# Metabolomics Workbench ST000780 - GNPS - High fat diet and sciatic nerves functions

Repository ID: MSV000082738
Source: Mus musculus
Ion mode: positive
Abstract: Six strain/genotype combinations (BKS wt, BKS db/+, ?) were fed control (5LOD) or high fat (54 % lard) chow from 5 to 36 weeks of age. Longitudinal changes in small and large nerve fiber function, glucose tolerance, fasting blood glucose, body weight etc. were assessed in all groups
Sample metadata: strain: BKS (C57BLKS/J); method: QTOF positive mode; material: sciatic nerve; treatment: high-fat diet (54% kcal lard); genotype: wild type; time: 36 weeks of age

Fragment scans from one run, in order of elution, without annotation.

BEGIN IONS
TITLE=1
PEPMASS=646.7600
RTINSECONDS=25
112.8951 21
114.8938 19
136.9405 34
218.9411 15
234.9166 40
236.9132 18
270.8252 19
286.8026 19
292.8733 60
294.8708 58
308.8502 23
310.8512 15
332.8944 20
334.8920 17
368.8076 13
392.9088 23
450.8022 27
466.7761 17
488.8231 23
548.7865 100
548.8364 19
646.7592 72
END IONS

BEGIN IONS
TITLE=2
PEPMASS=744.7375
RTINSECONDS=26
112.8948 14
136.9415 22
218.9454 18
234.9173 34
236.9155 14
292.8747 56
294.8767 47
300.9493 16
308.8495 35
310.8455 16
332.8902 23
368.8673 27
448.8079 14
450.8125 29
466.7836 44
488.8204 41
490.8235 22
548.7905 55
564.7620 77
646.7608 35
646.8132 20
744.7307 100
END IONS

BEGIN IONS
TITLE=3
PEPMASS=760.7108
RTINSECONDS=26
234.9188 20
268.8258 12
284.8032 12
286.8028 17
292.8765 19
294.8767 22
308.8514 32
310.8459 22
316.9211 17
332.8938 21
464.7838 17
466.7890 31
480.9200 14
482.7562 21
488.8276 19
562.7672 16
564.7614 48
564.8146 11
580.7302 26
588.8031 13
662.7413 37
760.7103 100
END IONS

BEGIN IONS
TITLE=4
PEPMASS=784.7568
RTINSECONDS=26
136.9413 16
234.9182 24
292.8741 29
294.8724 34
308.8496 32
310.8450 52
316.9202 16
332.8950 30
334.8910 15
390.8505 13
392.8513 15
392.9065 20
408.8247 14
488.8269 21
490.8291 71
504.8069 12
506.8004 41
586.8055 23
588.8063 98
604.7815 45
686.7822 42
784.7590 100
END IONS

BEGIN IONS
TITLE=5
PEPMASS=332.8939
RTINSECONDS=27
136.9403 100
234.9173 51
332.8943 15
END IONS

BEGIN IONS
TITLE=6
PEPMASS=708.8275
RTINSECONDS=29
136.9409 22
218.9426 17
234.9150 55
316.9194 54
332.8946 62
414.8973 43
430.8705 10
512.8747 84
528.8563 13
610.8482 100
626.8136 4
708.8259 58
END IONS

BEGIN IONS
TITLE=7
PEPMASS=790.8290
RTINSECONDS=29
136.9401 20
218.9441 18
234.9155 38
300.9501 16
316.9185 91
317.0527 9
332.8918 60
398.9286 21
414.8965 63
430.8629 10
496.9015 69
512.8769 62
528.8451 8
594.8814 100
605.5444 50
610.8501 65
610.8820 6
692.8444 47
692.8748 16
708.8297 6
730.8022 6
790.8406 72
END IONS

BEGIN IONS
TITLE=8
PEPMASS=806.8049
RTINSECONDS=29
136.9398 19
218.9434 16
234.9171 57
316.9211 51
317.0444 6
332.8922 80
340.8751 6
414.8943 52
430.8700 26
512.8719 89
528.8439 40
588.7879 6
610.8499 100
626.7999 13
626.8235 37
626.8674 7
648.7983 10
708.7537 10
708.8279 34
746.7160 8
746.7639 10
806.8024 72
END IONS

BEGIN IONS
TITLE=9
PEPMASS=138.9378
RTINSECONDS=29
77.0397 1
81.0484 1
91.0557 1
94.9299 35
96.0653 3
97.0806 1
122.0980 2
123.0950 5
138.9382 100
END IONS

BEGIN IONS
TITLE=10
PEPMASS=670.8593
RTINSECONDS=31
136.9396 10
176.8733 12
294.9259 21
332.9006 14
332.9276 9
341.0106 19
368.8519 9
376.9290 9
392.9104 100
393.0511 10
414.9412 9
416.8686 7
425.1337 8
453.1642 12
474.8582 12
512.7982 12
572.8314 12
572.8802 57
610.7502 9
610.7767 8
610.8447 17
610.8897 11
END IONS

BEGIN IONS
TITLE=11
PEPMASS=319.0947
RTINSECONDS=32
56.0534 1
78.9630 2
85.0423 2
94.9321 8
112.8925 1
122.9259 4
136.9406 23
138.9398 24
160.8979 3
176.8744 8
185.1520 1
196.9518 4
198.9510 3
218.9496 7
220.9068 3
220.9414 11
220.9546 5
221.0312 3
236.9106 3
259.0669 4
274.9120 10
319.0931 100
END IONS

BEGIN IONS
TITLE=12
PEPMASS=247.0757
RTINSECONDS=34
55.0610 1
65.0403 8
67.0562 2
91.0563 37
119.0599 2
121.0023 4
121.0167 3
155.0180 29
164.9985 2
173.0906 3
205.1574 5
215.1005 3
229.1293 2
230.1531 6
247.0786 100
END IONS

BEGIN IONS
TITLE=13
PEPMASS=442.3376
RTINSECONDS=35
59.0514 13
59.0629 3
117.0923 12
175.1302 13
177.1094 4
195.0334 6
233.1720 6
291.2188 5
365.2106 4
425.3116 100
442.3392 82
END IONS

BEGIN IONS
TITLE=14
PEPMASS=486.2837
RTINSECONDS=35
83.0864 1
100.1131 30
105.0672 2
339.1453 4
387.1729 3
387.2010 5
395.2107 2
469.3415 9
484.7102 1
484.7320 1
486.2848 100
END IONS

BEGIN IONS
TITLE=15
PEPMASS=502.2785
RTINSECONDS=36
70.0671 1
88.0770 30
119.0857 14
135.0799 3
281.1375 2
415.2113 25
500.6647 1
502.2791 100
END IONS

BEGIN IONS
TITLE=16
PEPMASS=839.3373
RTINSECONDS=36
425.1339 29
453.1661 100
839.3459 10
END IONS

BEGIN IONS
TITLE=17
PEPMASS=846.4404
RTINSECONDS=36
119.0862 12
135.0808 4
281.1389 7
415.2104 100
432.2371 43
846.4400 16
END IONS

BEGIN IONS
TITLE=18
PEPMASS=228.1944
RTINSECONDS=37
55.0561 27
67.0567 43
81.0710 47
83.0867 30
91.0568 15
95.0886 100
97.1031 20
109.1022 51
111.0830 21
119.0882 39
121.1022 14
123.1148 33
133.1057 25
137.1003 20
147.1191 15
149.0731 15
151.1139 23
151.1488 29
172.0970 12
175.1481 78
193.1611 83
211.1703 58
END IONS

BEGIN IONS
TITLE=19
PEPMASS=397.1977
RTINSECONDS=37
91.0571 3
119.0861 81
133.0652 3
133.0702 4
149.0279 4
150.0311 6
156.0953 3
195.1233 4
249.0744 3
256.9553 6
262.1636 6
263.1208 4
334.8111 5
337.0859 9
380.2190 4
380.3167 11
397.2015 100
END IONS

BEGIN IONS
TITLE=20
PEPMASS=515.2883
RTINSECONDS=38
55.0570 3
83.0871 9
100.1133 100
101.1164 30
119.0862 40
120.0891 18
135.0807 9
136.0841 4
281.1375 7
282.1425 7
415.2125 23
416.2139 69
513.6809 5
END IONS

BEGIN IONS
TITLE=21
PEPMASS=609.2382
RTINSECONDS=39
116.9673 11
195.0361 100
609.2388 34
END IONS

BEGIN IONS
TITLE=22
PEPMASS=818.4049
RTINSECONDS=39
119.0881 10
281.1407 7
387.1848 25
404.2079 12
415.2119 100
432.2395 45
453.1750 5
454.1716 4
818.3931 12
END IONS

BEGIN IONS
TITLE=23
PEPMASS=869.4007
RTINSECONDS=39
453.1667 41
454.1711 62
455.1685 100
END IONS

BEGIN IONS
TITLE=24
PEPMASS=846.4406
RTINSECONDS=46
119.0867 11
135.0815 3
281.1392 7
415.2109 100
432.2379 30
846.4395 10
END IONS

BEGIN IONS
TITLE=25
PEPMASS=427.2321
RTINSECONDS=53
59.0634 100
133.0869 10
232.9905 16
283.1765 12
307.0012 3
337.8627 7
364.8823 5
410.3159 6
END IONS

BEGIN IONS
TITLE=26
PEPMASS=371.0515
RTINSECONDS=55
59.0621 12
60.0829 7
85.0290 100
86.0327 23
116.9660 9
121.1019 5
144.0986 5
191.1792 8
192.1828 7
195.0361 21
209.1889 6
210.1906 5
268.2590 8
268.9508 5
311.2217 17
312.2246 37
371.0536 26
END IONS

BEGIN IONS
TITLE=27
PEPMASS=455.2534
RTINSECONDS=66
59.0628 56
455.2533 100
END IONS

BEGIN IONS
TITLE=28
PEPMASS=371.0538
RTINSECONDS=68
59.0632 100
116.9642 6
195.0348 18
268.2621 9
279.2271 3
353.2726 4
371.0575 18
END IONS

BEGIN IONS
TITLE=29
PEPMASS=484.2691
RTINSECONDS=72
88.0769 50
89.0644 5
119.0847 10
133.0873 3
229.2189 6
263.1293 59
327.2058 10
397.1997 74
466.2997 3
467.3441 6
467.3611 5
467.3837 3
484.2681 100
END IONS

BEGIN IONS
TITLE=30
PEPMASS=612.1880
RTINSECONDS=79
215.1496 7
223.0571 12
271.2094 4
279.1172 20
335.1784 14
355.0639 3
539.0701 5
539.0958 28
565.1670 5
595.1548 100
612.1819 71
END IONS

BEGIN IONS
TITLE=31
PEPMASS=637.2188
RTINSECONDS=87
59.0620 13
135.0884 1
292.2226 1
293.2323 1
493.2752 1
517.3533 1
517.3696 1
576.4186 1
619.4332 3
620.4352 5
635.1855 1
637.2184 100
END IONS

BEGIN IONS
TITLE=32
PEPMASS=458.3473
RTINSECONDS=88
89.0599 5
121.0649 9
133.0854 8
165.0898 9
177.1104 3
209.1165 4
247.2064 7
291.2315 9
315.1787 57
441.3182 91
458.3436 100
END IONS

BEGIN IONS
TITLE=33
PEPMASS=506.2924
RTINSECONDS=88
365.2670 100
489.2265 11
506.2884 40
END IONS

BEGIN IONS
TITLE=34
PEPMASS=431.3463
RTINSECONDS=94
59.0624 56
116.9672 14
134.9820 3
195.0344 51
237.0818 59
251.1814 5
317.3045 3
349.1752 8
349.1960 2
371.2631 3
414.2350 2
414.2781 2
431.3455 100
END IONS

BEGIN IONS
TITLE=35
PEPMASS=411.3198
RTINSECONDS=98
59.0625 31
59.0729 6
149.0206 20
150.0269 13
195.0365 10
217.0169 100
232.9829 8
240.1550 4
293.0129 8
293.1775 24
311.0298 3
352.0364 3
380.3362 5
394.2101 4
394.2297 7
411.3175 52
END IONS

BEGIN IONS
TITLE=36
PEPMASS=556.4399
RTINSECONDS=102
89.0609 6
133.0862 11
177.1120 7
221.1367 2
283.1758 2
327.2014 2
371.2266 44
415.2829 2
539.4111 8
556.4384 100
END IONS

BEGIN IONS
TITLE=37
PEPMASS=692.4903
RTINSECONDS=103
104.1079 1
133.0828 3
177.1120 4
184.0773 1
261.2218 2
305.2490 6
309.1906 2
349.2728 5
459.2631 4
496.3288 4
497.3401 4
497.3581 4
498.3484 11
518.3232 11
535.3332 1
577.4948 1
577.5197 10
577.5364 1
632.1891 2
632.2424 2
675.4703 24
692.4963 100
END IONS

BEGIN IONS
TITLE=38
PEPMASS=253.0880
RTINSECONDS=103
59.0629 34
116.9684 60
134.9792 6
152.9879 3
195.0359 100
253.0911 8
END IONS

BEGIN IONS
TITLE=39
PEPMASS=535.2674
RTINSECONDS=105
59.0631 72
104.1084 14
105.1110 4
120.0907 4
195.0348 5
232.9823 4
256.9678 6
414.9557 22
417.1662 10
435.1826 5
475.2058 5
475.2919 11
476.2237 100
479.2756 11
END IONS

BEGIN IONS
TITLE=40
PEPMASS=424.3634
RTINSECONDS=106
89.0608 17
133.0858 26
177.1118 7
195.1235 4
239.1488 100
407.3346 45
424.3587 83
END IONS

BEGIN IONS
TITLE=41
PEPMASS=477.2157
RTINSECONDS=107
117.0095 8
147.0187 6
165.0311 13
183.0414 25
229.0013 58
361.0951 4
379.1051 14
417.1554 10
434.2301 7
435.1677 100
477.2154 49
END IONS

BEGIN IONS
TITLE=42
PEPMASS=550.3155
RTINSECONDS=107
100.1114 5
119.0857 49
133.0643 8
135.0791 6
175.0595 4
184.0717 18
235.1465 7
237.1627 26
253.1559 3
279.1228 8
297.1356 8
309.1308 16
413.1968 11
533.2863 100
END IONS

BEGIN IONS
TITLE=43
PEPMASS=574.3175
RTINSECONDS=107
119.0854 32
133.0657 3
271.1378 6
289.1465 5
421.2018 19
423.2192 18
539.2829 7
557.2867 100
574.3157 38
END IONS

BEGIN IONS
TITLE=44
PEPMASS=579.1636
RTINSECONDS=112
117.0073 8
192.9557 4
196.0370 2
279.0974 3
279.1205 2
339.2909 24
385.1650 3
385.2901 33
457.1920 15
457.2162 9
458.2030 57
458.2307 2
476.2185 8
480.3009 26
518.2352 2
519.2559 59
519.3201 3
549.1208 2
549.1588 34
579.1643 100
END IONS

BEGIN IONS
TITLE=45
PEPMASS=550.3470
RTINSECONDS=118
86.0973 2
119.0870 7
124.9995 3
133.0619 4
149.0218 3
175.1139 3
184.0731 53
195.0411 6
207.0693 6
225.0586 2
237.1584 2
283.0963 3
309.1350 7
309.1872 2
399.1792 14
417.1723 4
424.3643 2
475.2208 3
475.2315 2
533.2475 16
533.2820 17
550.3462 100
END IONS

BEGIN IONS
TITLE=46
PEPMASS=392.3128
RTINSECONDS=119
81.0190 2
94.0276 1
113.0611 5
149.0241 3
150.0928 1
164.1062 2
167.0301 2
178.1252 1
195.1245 3
206.1463 2
207.1585 2
221.1798 5
236.1641 2
262.1786 19
264.1888 2
271.9389 7
276.1916 21
290.2079 2
357.2971 3
374.3047 12
375.3077 2
392.3127 100
END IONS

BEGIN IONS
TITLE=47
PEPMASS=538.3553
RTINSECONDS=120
100.1131 27
161.1359 9
184.0740 11
263.1276 16
281.0484 11
282.0558 7
305.1779 13
327.1917 9
339.2904 8
397.2963 15
417.2054 6
418.1414 8
418.1703 8
439.2518 42
462.2963 9
476.2419 11
478.1883 71
480.3003 20
480.3460 44
497.1772 9
518.2418 9
538.3492 100
END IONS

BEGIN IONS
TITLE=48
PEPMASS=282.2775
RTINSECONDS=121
55.0585 1
67.0579 2
69.0720 3
114.9522 2
116.9695 21
134.9773 3
162.0069 2
180.9787 8
195.0360 47
198.9906 3
247.1146 2
252.2707 7
264.2680 7
265.1248 2
265.1824 2
265.2382 2
282.2788 100
END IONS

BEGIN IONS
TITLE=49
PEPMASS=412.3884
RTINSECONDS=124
59.0631 100
100.1135 23
146.8719 3
148.8876 3
217.0141 4
218.0183 3
232.9783 18
250.9915 4
293.0072 14
352.0344 5
352.0487 7
352.3121 3
377.1939 4
412.3904 89
END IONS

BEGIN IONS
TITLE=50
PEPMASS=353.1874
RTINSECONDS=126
55.0571 5
67.0565 3
69.0723 3
81.0711 5
83.0500 9
147.1202 7
148.8869 6
159.0176 3
221.1985 3
232.9847 14
250.9910 4
266.2260 2
293.0065 12
301.2881 3
308.2948 4
311.0101 3
311.0231 2
318.2901 6
319.3004 3
335.3144 4
336.2977 45
353.1867 100
END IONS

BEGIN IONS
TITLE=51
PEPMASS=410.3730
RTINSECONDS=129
59.0625 66
149.0232 28
167.0303 2
279.1616 3
352.3217 2
393.2276 9
410.3733 100
END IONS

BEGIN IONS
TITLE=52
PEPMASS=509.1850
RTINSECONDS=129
141.0735 2
147.0163 3
147.1197 3
159.0826 2
171.0284 1
184.0787 2
215.1400 2
223.0536 16
239.0505 2
241.0596 2
279.1096 3
321.0241 3
335.1708 7
367.2894 6
368.2861 17
397.0636 16
448.2316 11
449.0945 3
453.1202 29
453.1473 4
491.3576 3
509.1839 100
END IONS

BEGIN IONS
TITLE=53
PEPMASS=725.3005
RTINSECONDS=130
116.9695 10
195.0364 100
531.2718 5
725.2993 65
END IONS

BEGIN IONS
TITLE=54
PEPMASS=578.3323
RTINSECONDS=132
119.0847 23
120.0891 10
133.0648 4
134.0723 2
263.1144 2
263.1355 2
264.1369 5
265.1379 2
307.1116 2
308.1172 3
398.1948 7
398.2208 3
399.2245 4
457.1909 8
518.2309 2
532.2725 7
533.2747 58
578.3359 100
END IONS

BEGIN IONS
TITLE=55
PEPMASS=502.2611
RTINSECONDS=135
161.9676 2
177.1144 1
376.9679 2
379.2588 2
441.2074 43
441.9892 3
459.2310 19
461.2138 2
485.3386 2
502.2678 100
END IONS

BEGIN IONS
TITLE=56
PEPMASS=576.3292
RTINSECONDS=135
119.0856 30
133.0648 7
243.1015 3
263.1287 12
307.1164 4
397.1991 11
411.1786 5
531.2694 79
576.3301 100
END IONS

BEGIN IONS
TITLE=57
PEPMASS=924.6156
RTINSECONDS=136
195.1232 34
377.3274 63
394.3515 100
531.2803 5
924.6037 7
END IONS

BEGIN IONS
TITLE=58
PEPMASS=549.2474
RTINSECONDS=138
119.0861 32
120.0893 12
133.0653 6
263.1275 8
264.1323 6
355.2808 3
397.2009 4
398.2035 9
412.1841 5
489.2218 7
532.2770 100
END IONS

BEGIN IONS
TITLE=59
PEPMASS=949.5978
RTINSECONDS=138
443.2509 19
486.2949 100
633.4327 5
829.6392 4
949.5964 64
END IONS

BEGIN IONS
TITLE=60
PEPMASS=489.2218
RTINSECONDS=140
146.8739 2
148.8900 3
195.0306 2
195.0394 5
232.9810 33
250.9974 6
295.1932 3
310.1601 1
359.2667 3
369.2143 2
429.2057 3
432.0869 3
445.2710 1
446.2768 3
489.2216 100
END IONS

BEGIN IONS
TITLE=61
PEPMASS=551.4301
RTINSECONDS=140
119.0857 26
120.0892 13
133.0668 5
195.0332 3
237.1623 9
238.1652 8
279.1252 3
292.3018 3
295.1923 29
309.1357 6
310.1369 3
313.2102 4
356.2865 4
400.2024 5
414.1902 8
464.3155 7
491.2238 7
534.2889 100
551.4320 27
END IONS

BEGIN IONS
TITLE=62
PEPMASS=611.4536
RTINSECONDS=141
195.0360 4
232.9821 5
281.1763 7
295.1936 100
296.1925 4
313.2046 18
355.2174 9
356.0778 4
417.2380 7
453.1671 5
490.2191 4
491.2322 9
551.3900 3
551.4351 68
569.4309 4
611.4575 40
END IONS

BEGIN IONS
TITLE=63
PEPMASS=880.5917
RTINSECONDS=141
119.0873 7
151.0966 5
333.2971 5
350.3271 8
397.1959 8
411.1841 4
531.2729 100
548.2980 44
880.5849 13
END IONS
